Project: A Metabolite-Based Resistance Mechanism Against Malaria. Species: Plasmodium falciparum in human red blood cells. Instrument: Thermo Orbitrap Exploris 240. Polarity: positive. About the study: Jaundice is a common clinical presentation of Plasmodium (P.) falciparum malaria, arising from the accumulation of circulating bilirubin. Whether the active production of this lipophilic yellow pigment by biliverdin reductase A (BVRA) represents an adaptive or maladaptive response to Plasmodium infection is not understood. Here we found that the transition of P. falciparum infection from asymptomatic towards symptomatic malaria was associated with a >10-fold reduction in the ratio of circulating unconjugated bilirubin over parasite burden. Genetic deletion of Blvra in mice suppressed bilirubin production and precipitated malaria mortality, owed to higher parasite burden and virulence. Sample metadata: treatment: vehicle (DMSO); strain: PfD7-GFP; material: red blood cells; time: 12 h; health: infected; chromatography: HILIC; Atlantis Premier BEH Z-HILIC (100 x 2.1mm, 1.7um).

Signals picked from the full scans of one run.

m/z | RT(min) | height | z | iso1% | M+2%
72.0807 | 9.56 | 2.6e5 | - | - | -
351.0567 | 9.56 | 1.5e5 | - | - | -
327.1294 | 9.56 | 1.4e5 | - | - | -
284.2063 | 9.56 | 7.9e4 | - | - | -
406.1313 | 9.56 | 5.7e4 | - | - | -
537.1415 | 9.58 | 3.0e5 | - | - | -
617.1789 | 9.58 | 1.5e5 | - | - | -
543.1496 | 9.58 | 1.4e5 | - | - | -
559.1233 | 9.58 | 1.2e5 | - | - | -
317.0072 | 9.58 | 6.5e4 | - | - | -
775.2392 | 9.59 | 2.2e5 | - | - | -
629.2259 | 9.59 | 1.7e5 | - | - | -
555.1052 | 9.59 | 1.1e5 | - | - | -
125.9860 | 9.59 | 7.6e4 | - | - | -
618.2349 | 9.61 | 5.7e5 | 2 | 64 | -
285.1666 | 9.61 | 5.6e5 | - | - | -
172.0668 | 9.61 | 4.4e5 | - | - | -
748.2749 | 9.61 | 2.9e5 | 2 | 76 | -
302.1139 | 9.61 | 2.6e5 | - | - | -
195.1224 | 9.61 | 2.2e5 | - | - | -
285.1387 | 9.61 | 1.9e5 | - | - | -
285.1611 | 9.61 | 7.2e4 | - | - | -
284.1409 | 9.61 | 6.3e4 | - | - | -
81.9209 | 9.62 | 4.0e5 | - | - | -
410.1650 | 9.62 | 3.3e5 | - | - | -
756.2600 | 9.62 | 2.3e5 | - | - | -
521.2407 | 9.62 | 2.1e5 | - | - | -
292.0168 | 9.62 | 7.1e4 | - | - | -
167.1540 | 9.64 | 1.1e5 | - | - | -
768.2128 | 9.65 | 4.4e5 | - | - | -
864.3197 | 9.65 | 4.2e5 | 2 | 55 | -
239.0615 | 9.65 | 1.8e5 | - | - | -
857.3328 | 9.65 | 1.3e5 | - | - | -
90.0547 | 9.67 | 3.4e5 | - | - | -
265.1017 | 9.67 | 3.4e5 | - | - | -
241.0932 | 9.67 | 2.1e5 | - | - | -
295.0249 | 9.67 | 2.1e5 | - | - | -
761.3629 | 9.67 | 1.3e5 | - | - | -
70.0650 | 9.67 | 7.9e4 | - | - | -
836.3491 | 9.69 | 3.3e5 | - | - | -
119.3017 | 9.69 | 2.7e5 | - | - | -
312.1947 | 9.69 | 2.5e5 | - | - | -
501.1913 | 9.69 | 2.3e5 | - | - | -
719.2971 | 9.69 | 2.2e5 | - | - | -
152.0363 | 9.69 | 2.0e5 | - | - | -
541.1139 | 9.69 | 1.9e5 | - | - | -
405.1548 | 9.69 | 1.8e5 | - | - | -
726.2910 | 9.69 | 1.7e5 | - | - | -
74.0599 | 9.69 | 1.6e5 | - | - | -
296.0227 | 9.69 | 1.4e5 | - | - | -
866.3195 | 9.69 | 1.3e5 | - | - | -
539.1169 | 9.70 | 3.3e5 | - | - | -
171.1489 | 9.70 | 2.4e5 | - | - | -
79.5899 | 9.70 | 1.7e5 | - | - | -
481.1952 | 9.72 | 2.9e5 | - | - | -
119.3018 | 9.73 | 3.0e5 | - | - | -
242.0981 | 9.73 | 2.7e5 | - | - | -
237.0902 | 9.73 | 1.8e5 | - | - | -
221.0948 | 9.73 | 1.5e5 | - | - | -
755.2537 | 9.75 | 5.2e5 | - | - | -
760.3599 | 9.75 | 3.5e5 | - | - | -
99.0909 | 9.75 | 3.4e5 | - | - | -
774.2182 | 9.75 | 3.2e5 | 1 | 41 | -
99.0897 | 9.75 | 1.9e5 | - | - | -
615.2259 | 9.75 | 1.6e5 | - | - | -
60.0275 | 9.75 | 1.4e5 | - | - | -
81.9765 | 9.75 | 1.3e5 | - | - | -
132.1016 | 9.76 | 5.4e5 | - | - | -
735.2766 | 9.76 | 4.0e5 | - | - | -
503.2002 | 9.76 | 4.0e5 | - | - | -
258.1094 | 9.76 | 3.6e5 | - | - | -
846.8419 | 9.76 | 2.1e5 | - | - | -
131.1176 | 9.78 | 2.3e5 | - | - | -
247.1282 | 9.78 | 2.1e5 | - | - | -
318.0783 | 9.78 | 1.1e5 | - | - | -
618.2344 | 9.79 | 4.3e5 | 2 | 54 | -
286.1591 | 9.79 | 2.4e5 | - | - | -
864.8210 | 9.79 | 2.3e5 | - | - | -
79.0210 | 9.79 | 1.9e5 | - | - | -
502.1851 | 9.79 | 1.6e5 | - | - | -
190.1257 | 9.79 | 1.1e5 | - | - | -
759.2657 | 9.81 | 5.0e5 | 1 | 26 | -
194.1171 | 9.81 | 2.1e5 | - | - | -
115.1226 | 9.81 | 2.1e5 | - | - | -
337.0493 | 9.81 | 9.9e4 | - | - | -
278.0596 | 9.81 | 8.4e4 | - | - | -
283.0692 | 9.82 | 5.3e5 | 1 | 8 | -
521.1674 | 9.82 | 4.7e5 | 1 | 13 | -
537.1414 | 9.82 | 2.4e5 | - | - | -
543.1495 | 9.82 | 8.5e4 | - | - | -
166.0860 | 9.82 | 8.4e4 | - | - | -
298.1536 | 9.82 | 8.3e4 | - | - | -
299.0432 | 9.84 | 3.2e5 | - | - | -
351.0566 | 9.84 | 8.4e4 | - | - | -
132.0765 | 9.84 | 6.7e4 | - | - | -
274.0917 | 9.84 | 6.4e4 | - | - | -
210.1095 | 9.84 | 5.7e4 | - | - | -
114.0659 | 9.85 | 3.5e5 | - | - | -
88.0754 | 9.85 | 2.2e5 | - | - | -
83.0602 | 9.85 | 2.0e5 | - | - | -
